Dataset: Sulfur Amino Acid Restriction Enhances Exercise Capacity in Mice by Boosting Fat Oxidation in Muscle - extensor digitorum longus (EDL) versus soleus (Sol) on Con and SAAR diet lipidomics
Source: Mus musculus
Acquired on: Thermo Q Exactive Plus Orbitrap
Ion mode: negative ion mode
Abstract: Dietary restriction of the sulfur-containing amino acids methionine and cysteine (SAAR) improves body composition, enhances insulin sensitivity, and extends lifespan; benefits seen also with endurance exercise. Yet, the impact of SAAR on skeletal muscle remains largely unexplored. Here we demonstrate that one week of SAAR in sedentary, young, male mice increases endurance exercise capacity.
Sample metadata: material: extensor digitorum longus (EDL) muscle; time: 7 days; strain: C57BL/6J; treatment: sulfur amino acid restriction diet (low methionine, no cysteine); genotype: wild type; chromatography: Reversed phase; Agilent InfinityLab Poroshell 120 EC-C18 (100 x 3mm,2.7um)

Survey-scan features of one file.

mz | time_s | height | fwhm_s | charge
855.520 | 600 | 9.1e4 | 21 | -
991.811 | 600 | 8.7e4 | 7 | -
482.302 | 600 | 8.6e4 | 14 | -
360.180 | 600 | 8.4e4 | 20 | -
253.254 | 601 | 2.9e5 | 8 | -
811.587 | 601 | 2.6e5 | 12 | 1
385.169 | 601 | 1.7e5 | 8 | -
945.791 | 601 | 1.5e5 | 8 | -
369.204 | 601 | 1.4e5 | 11 | -
302.057 | 601 | 1.4e5 | 15 | 3
912.560 | 601 | 1.4e5 | 28 | 1
217.003 | 601 | 1.3e5 | 56 | -
381.262 | 601 | 9.9e4 | 7 | -
527.431 | 601 | 9.9e4 | 10 | -
977.795 | 601 | 9.5e4 | 8 | -
407.352 | 601 | 9.0e4 | 4 | -
413.231 | 601 | 8.8e4 | 10 | -
683.595 | 602 | 5.1e5 | 11 | 1
393.337 | 602 | 5.0e5 | 10 | 1
659.550 | 602 | 5.0e5 | 11 | 1
686.569 | 602 | 4.1e5 | 11 | 1
595.494 | 602 | 1.3e5 | 17 | -
427.166 | 602 | 1.1e5 | 7 | -
298.943 | 602 | 8.9e4 | 18 | -
301.046 | 604 | 7.1e5 | 13 | 1
780.591 | 604 | 3.8e5 | 14 | 1
439.252 | 604 | 2.8e5 | 21 | 1
511.437 | 604 | 2.5e5 | 22 | 1
404.296 | 604 | 2.3e5 | 11 | -
707.427 | 604 | 1.8e5 | 12 | 1
497.421 | 604 | 1.7e5 | 17 | -
862.444 | 604 | 1.2e5 | 17 | -
925.796 | 604 | 1.1e5 | 7 | -
923.632 | 604 | 1.0e5 | 13 | -
399.193 | 604 | 9.3e4 | 10 | -
699.600 | 605 | 7.4e5 | 12 | 1
465.223 | 605 | 4.4e5 | 19 | 1
397.205 | 605 | 4.1e5 | 12 | 1
857.593 | 605 | 3.3e5 | 15 | 1
953.828 | 605 | 3.1e5 | 11 | 1
